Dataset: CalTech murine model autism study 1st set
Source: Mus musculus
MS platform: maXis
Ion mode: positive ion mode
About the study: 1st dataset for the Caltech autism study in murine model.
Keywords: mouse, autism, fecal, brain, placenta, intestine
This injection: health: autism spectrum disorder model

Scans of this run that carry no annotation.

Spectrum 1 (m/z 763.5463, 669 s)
123.1185:5 184.0718:15 265.2570:4 330.2817:7 339.2910:25 340.2928:10 577.5175:5 589.5241:13 590.5193:4 591.5352:57 592.5369:30 593.5405:13 625.5183:100 626.5242:29 760.4940:4

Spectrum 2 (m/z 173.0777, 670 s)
130.0614:3 133.9361:9 139.1090:3 150.0165:5 153.9592:5 155.9736:6 165.9145:5 173.0764:100

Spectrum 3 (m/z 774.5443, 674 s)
121.0992:13 135.1121:11 162.9779:12 176.9862:11 184.0725:45 194.9997:41 339.2898:12 385.2715:44 390.2782:27 575.4925:11 589.5078:12 603.4453:10 603.5376:100 604.5344:28 605.5317:19 633.5296:18 678.2838:11 693.9899:24 754.5254:10 771.5076:48 772.5133:23 774.5506:69

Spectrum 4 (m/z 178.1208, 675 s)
119.0535:22 135.9243:24 149.1067:9 153.9333:19 155.9311:12 178.1208:100

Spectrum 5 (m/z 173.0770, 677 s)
96.9340:6 127.0398:8 130.0587:22 131.9496:5 133.9210:7 151.9370:12 156.9722:4 173.0774:100

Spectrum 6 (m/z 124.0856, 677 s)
115.9648:4 116.9702:2 124.0858:100

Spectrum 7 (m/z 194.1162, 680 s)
92.9646:10 104.9933:4 113.0589:7 126.0606:5 126.9644:5 135.0225:6 135.0458:29 136.0527:8 140.8976:4 152.0806:6 153.0772:7 190.9831:5 194.1196:100

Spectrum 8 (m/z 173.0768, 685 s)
85.0380:8 129.0650:10 130.0631:9 132.0050:6 133.9330:27 148.9478:10 149.9380:5 153.9587:5 155.9858:9 173.0781:100

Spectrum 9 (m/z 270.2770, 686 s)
131.9732:5 137.0579:9 151.0127:9 225.1146:5 237.1600:9 270.2807:100

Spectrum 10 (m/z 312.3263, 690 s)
86.1008:3 88.0744:4 89.0759:4 116.9635:3 138.0225:2 147.1188:5 161.9868:4 181.1000:4 195.0052:4 209.0473:3 251.2763:2 256.1180:4 269.3010:2 270.2802:12 271.1328:3 279.1673:4 282.8366:2 288.1155:3 291.1723:4 310.1958:4 310.3035:12 312.3279:100

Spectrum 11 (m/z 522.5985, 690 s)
85.1001:2 125.1280:2 184.8879:2 195.0335:2 197.0760:2 202.0677:3 205.0219:2 206.9552:2 270.2856:2 283.1089:2 310.8599:2 324.9287:2 337.1552:3 482.9603:2 500.2459:3 507.4178:2 519.2908:3 519.4028:3 520.3042:3 520.3345:2 520.5791:2 522.5959:100

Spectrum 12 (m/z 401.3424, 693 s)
80.0566:8 137.0986:6 151.1472:8 159.1137:6 170.0258:8 184.0728:8 201.1252:7 203.1445:6 207.1384:5 231.2088:5 267.0459:7 272.1496:7 279.0701:12 311.1270:7 345.2710:7 349.1806:6 354.2777:5 378.7420:6 381.2491:13 390.2529:6 390.7529:7 401.3387:100

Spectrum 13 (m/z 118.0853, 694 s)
116.9337:4 116.9714:14 117.9579:16 118.0224:3 118.0525:5 118.0857:100

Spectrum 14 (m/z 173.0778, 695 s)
102.9479:8 110.9657:5 130.0610:26 133.9288:9 153.9612:8 170.9904:9 173.0746:100

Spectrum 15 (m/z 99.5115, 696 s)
88.0018:41 88.9986:18 96.0117:24 97.0088:100 97.0262:19

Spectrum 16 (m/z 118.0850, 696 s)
76.9327:5 94.9444:3 118.0847:100

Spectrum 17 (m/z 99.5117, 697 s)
78.9983:18 88.0042:65 93.9997:10 97.0092:100 98.0058:22

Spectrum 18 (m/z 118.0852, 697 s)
76.9314:14 118.0857:100

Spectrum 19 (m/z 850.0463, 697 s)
146.9800:8 184.0684:8 544.9662:5 563.9782:4 615.1349:4 671.5021:6 675.9754:15 695.9896:8 795.4832:5 807.6307:4 808.0017:100 809.0068:19 846.5453:4 847.4078:5 847.5638:7 848.5432:4 850.0469:40

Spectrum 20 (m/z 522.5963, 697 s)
140.0764:2 155.0591:2 171.1083:3 184.8937:2 195.0587:2 244.8694:3 251.0854:4 261.1854:3 270.2927:2 296.2544:3 303.9398:2 353.2242:2 357.9659:2 435.2011:3 437.6715:2 474.7378:3 487.2204:3 505.3135:2 519.3700:5 519.4980:3 520.4381:4 522.5976:100

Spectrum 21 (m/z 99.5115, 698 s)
88.0034:100 89.0013:38 94.9451:27 97.0079:71 97.0279:23 98.0074:38

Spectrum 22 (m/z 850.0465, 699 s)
174.1060:7 175.9907:7 184.0714:22 185.0756:6 471.9529:8 504.3406:8 523.9413:6 542.1894:6 543.9766:6 563.9656:12 671.5038:13 675.9705:10 763.5023:6 795.5005:6 807.9983:100 809.0132:12 810.0049:8 818.2430:10 828.5768:7 847.6337:6 848.0563:7 850.0534:66

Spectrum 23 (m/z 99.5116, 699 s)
78.9931:11 88.0037:11 97.0077:100 97.0388:10 98.0083:11

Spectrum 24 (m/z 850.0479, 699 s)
146.9790:7 164.9527:4 184.0658:4 185.0751:8 236.9638:4 245.9239:5 359.9488:6 451.9584:5 523.9415:5 536.9355:4 655.9684:8 671.4905:5 675.9850:15 795.4994:11 808.0019:100 808.9941:12 809.9900:7 848.5004:5 850.0516:24

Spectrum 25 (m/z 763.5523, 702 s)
83.0840:10 109.1021:10 164.0092:25 184.0735:49 185.0661:8 196.9915:7 237.1448:7 247.0659:9 353.3028:7 578.5248:16 582.9344:8 589.5178:28 591.5314:100 592.5321:20 593.5402:17 593.5785:7 601.5116:11 602.5276:7 623.5031:11 625.5100:24 759.9031:8 760.4587:8

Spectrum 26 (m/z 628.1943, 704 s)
207.0293:15 223.0626:45 224.0641:13 225.0428:26 226.0425:10 267.0015:15 281.0502:27 283.0246:8 285.0062:31 297.0815:9 299.0604:46 300.0616:10 355.0697:51 356.0690:21 357.0642:9 359.0282:16 371.1000:100 372.1007:35 373.1000:18 429.0865:10 445.1195:19 447.1192:7

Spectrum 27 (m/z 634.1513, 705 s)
209.0307:5 223.0646:14 224.0635:8 225.0572:15 226.0564:5 268.9940:5 283.0472:9 299.0747:5 300.0612:9 357.0662:16 358.0669:14 359.0707:5 371.0974:7 372.1002:14 373.0981:33 374.0955:22 375.0977:5 447.1147:9 448.1273:12 449.1238:5 631.4052:6 634.1549:100

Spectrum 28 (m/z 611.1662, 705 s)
184.0732:53 223.0637:55 225.0462:20 266.9991:9 281.0490:15 285.0091:49 299.0609:22 355.0728:51 356.0741:9 359.0263:16 371.1026:97 372.0957:31 373.0977:19 429.0861:16 430.0851:11 445.1014:11 504.3346:13 608.4672:13 608.6389:13 608.6739:12 608.9011:9 609.3411:100

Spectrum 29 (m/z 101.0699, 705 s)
84.9923:6 88.0039:5 89.0000:16 89.0854:7 98.0053:6 101.0694:100

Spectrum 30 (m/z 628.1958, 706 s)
207.0296:7 223.0631:42 224.0611:5 225.0426:16 266.9969:8 281.0502:12 283.0284:5 285.0103:14 297.0811:11 299.0607:17 300.0612:5 355.0702:42 356.0687:9 357.0659:7 371.1001:100 372.0979:32 373.0948:17 374.0952:5 429.0895:5 445.1193:25 446.1203:6 447.1191:7

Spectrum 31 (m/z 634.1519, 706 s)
148.1234:10 179.0901:10 223.0617:9 225.0502:14 226.0431:11 227.0190:8 300.0586:11 301.0594:13 302.0609:12 355.0674:8 356.0654:9 357.0645:14 358.0748:32 364.9174:10 371.0951:8 372.0955:16 373.1020:35 375.1002:10 447.1254:13 449.1143:8 631.4023:11 634.1507:100

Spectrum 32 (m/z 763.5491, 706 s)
97.0972:5 151.1448:7 157.1166:7 164.0103:17 184.0724:100 313.2687:5 353.3026:5 577.5146:11 589.5291:21 590.5172:13 591.3400:6 591.5359:100 592.5372:48 601.5222:5 603.5153:5 623.5042:13 625.5169:43 627.5238:6 697.5182:6 721.4772:11 761.5386:7 761.5873:9

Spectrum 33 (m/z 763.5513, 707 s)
109.1041:7 164.0043:14 184.0712:71 185.0769:13 247.2415:6 266.3028:7 325.2598:5 341.3102:11 353.3107:6 506.7155:6 577.5135:16 578.5183:7 589.5212:23 590.5341:9 591.5352:100 592.5385:54 593.5409:19 623.4976:23 625.5184:28 626.5100:10 721.4776:11 761.5081:7

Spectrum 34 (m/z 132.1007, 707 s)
78.9993:15 80.0082:8 86.0974:31 89.0025:13 97.0090:11 98.0073:15 101.0847:9 109.0199:9 110.0129:9 111.0196:100 112.0137:24 117.9553:6 119.9683:9 120.0218:16 120.9932:10 121.0240:11 121.9604:10 123.9639:8 132.0988:51

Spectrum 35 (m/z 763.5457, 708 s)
120.9639:9 157.1009:7 163.1493:5 184.0724:94 313.2733:14 339.2947:6 341.3066:10 577.5267:5 589.5202:10 590.5226:11 591.5369:100 592.5313:53 593.5355:6 601.5259:8 623.5060:11 624.4984:8 625.5150:20 626.4604:9 626.5143:19 721.4847:5 760.5729:12 763.5361:7

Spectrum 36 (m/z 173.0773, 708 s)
130.0599:10 130.9314:5 131.0636:6 151.9419:17 173.0771:100

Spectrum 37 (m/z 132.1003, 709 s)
79.9954:19 86.0970:86 87.0951:14 88.0039:16 89.0009:37 97.9985:16 99.0431:11 100.9981:19 108.0209:19 109.0158:28 111.0193:100 112.0235:29 115.9507:14 117.9597:14 120.0276:15 121.0240:18 121.9660:29 132.1017:78

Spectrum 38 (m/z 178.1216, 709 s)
91.0522:9 121.0609:10 132.9568:7 135.9202:10 137.9225:7 151.0972:8 155.9140:9 159.9491:8 173.9431:4 178.1234:100

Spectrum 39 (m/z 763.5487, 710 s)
120.9650:6 164.0079:5 184.0735:51 185.0745:4 194.9975:5 239.2386:7 279.2707:4 341.3022:7 577.5171:7 578.5266:5 589.5183:9 590.5252:6 591.4486:6 591.5334:100 592.5416:38 593.5403:9 601.5151:9 623.4977:8 625.5201:25 760.5082:5 760.5862:6 761.5798:6

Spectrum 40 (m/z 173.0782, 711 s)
90.9750:9 130.0574:7 133.9279:5 154.9657:8 173.0753:100

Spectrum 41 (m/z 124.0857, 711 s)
81.0531:1 96.0440:1 115.9644:2 116.9724:2 124.0850:100

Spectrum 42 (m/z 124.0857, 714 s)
78.0354:2 80.0496:2 81.0693:2 115.9236:1 115.9615:3 119.9628:1 124.0861:100

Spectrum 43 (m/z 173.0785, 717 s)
75.9466:7 89.9024:7 130.0520:15 173.0755:100

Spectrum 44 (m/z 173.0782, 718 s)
120.9542:10 128.1057:6 130.0639:11 130.9379:9 133.9310:6 156.0631:5 173.0764:100

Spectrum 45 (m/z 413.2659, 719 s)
109.0978:11 142.9745:4 142.9998:3 148.0899:6 159.1179:6 181.1167:3 184.0709:3 185.0075:4 226.9625:4 231.0240:4 240.0985:4 248.9216:3 284.8262:6 301.1446:13 329.1260:3 329.1572:8 331.1623:3 333.1803:4 377.2795:3 382.7311:3 389.2827:4 413.2657:100

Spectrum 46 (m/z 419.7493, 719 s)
85.0998:38 86.0956:83 97.1007:42 111.1168:36 125.0005:78 132.9939:48 140.9846:44 155.0059:35 156.9908:100 176.9956:52 183.0438:45 184.0783:77 184.9950:36 187.0002:49 209.0280:65 210.0497:44 241.0334:60 243.0254:39 276.0632:39 283.2609:51 363.1799:95 365.1645:38

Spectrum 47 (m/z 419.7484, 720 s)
86.0959:34 124.9997:34 141.0162:19 153.9818:26 163.0163:18 184.0732:100 184.9799:18 193.9812:18 211.0225:22 213.0901:17 292.1262:18 339.2729:18 344.6756:20 345.1863:18 346.1560:22 346.2130:19 357.6945:19 358.1630:21 359.6846:20 361.1620:47 363.1676:26 417.3780:22

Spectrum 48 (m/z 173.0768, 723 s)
87.0418:6 130.0597:37 132.9259:8 148.9405:5 173.0772:100

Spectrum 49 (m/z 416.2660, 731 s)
97.0288:10 131.0035:13 145.0505:16 163.0048:12 181.0289:13 184.0381:16 201.0265:12 229.0621:10 256.0838:10 282.2829:14 311.1583:11 329.1622:17 329.1901:14 394.7613:17 395.7562:100 396.2546:61 396.7494:71 397.2505:17 404.7578:42 405.2623:24 405.7583:30 406.2597:17

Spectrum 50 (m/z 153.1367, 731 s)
88.0049:8 127.0310:6 137.0999:6 142.9641:4 153.1372:100

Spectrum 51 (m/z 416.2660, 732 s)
153.0701:19 168.1794:14 168.9865:17 175.9810:12 188.9927:22 225.9746:13 240.0700:12 254.0212:15 261.1208:13 309.1317:19 314.1374:13 315.1330:14 329.1622:24 395.7534:100 396.2416:12 396.2642:21 396.7508:69 397.2527:14 404.7631:62 405.2566:30 405.7580:34 406.2617:23

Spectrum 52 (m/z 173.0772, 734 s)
101.0963:10 130.0593:20 173.0763:100

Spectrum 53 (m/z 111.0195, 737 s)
78.9978:76 83.9981:18 88.0034:98 89.9034:11 97.0083:100 98.0004:10 98.1241:9 100.0124:15 106.0141:24 109.0187:41

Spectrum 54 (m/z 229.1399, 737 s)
108.0431:4 130.0851:11 141.0692:4 142.9900:5 145.9626:11 148.0861:7 169.1599:4 186.9822:7 188.9076:7 189.1140:6 194.1547:4 203.8883:4 207.9724:6 211.1274:7 227.1249:4 229.1408:100

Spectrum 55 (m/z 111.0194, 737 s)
79.0004:51 88.0051:47 89.0003:19 97.0078:100 97.9995:13 100.0119:31 106.0129:29

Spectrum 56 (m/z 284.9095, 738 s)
139.1118:11 152.0548:11 210.8839:19 220.8688:13 228.8978:13 231.8649:7 233.8970:21 234.9083:15 235.8943:7 239.1367:8 243.8801:7 244.8850:11 245.8858:17 251.9081:17 253.1023:9 261.8932:100 262.8959:7 266.2844:7 279.9043:9 283.1279:8 283.1642:9 283.1867:10

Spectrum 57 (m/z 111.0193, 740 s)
75.9493:6 78.9974:15 83.9919:4 88.0033:94 96.0100:9 97.0097:100 98.0071:24 106.0141:36 107.9571:4 109.0201:22

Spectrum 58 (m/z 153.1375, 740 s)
95.0826:11 118.9611:5 125.1057:4 136.0696:10 136.1106:6 143.0261:6 153.1360:100

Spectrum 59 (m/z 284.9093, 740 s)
116.9734:10 203.9245:15 210.8802:41 212.0926:15 220.8652:20 222.8679:12 224.0971:10 225.0853:19 230.8674:19 233.9010:21 236.8856:9 242.2392:14 242.2621:12 243.8888:34 251.1251:12 251.9072:32 253.9099:12 261.8908:100 261.9787:16 263.8866:19 279.9067:49 281.9020:15

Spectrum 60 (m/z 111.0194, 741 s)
78.9964:8 83.9982:14 88.0028:63 88.0351:14 97.0077:100 98.0012:8 100.0121:30 102.9502:14 106.0178:17 108.9983:10 109.0127:11
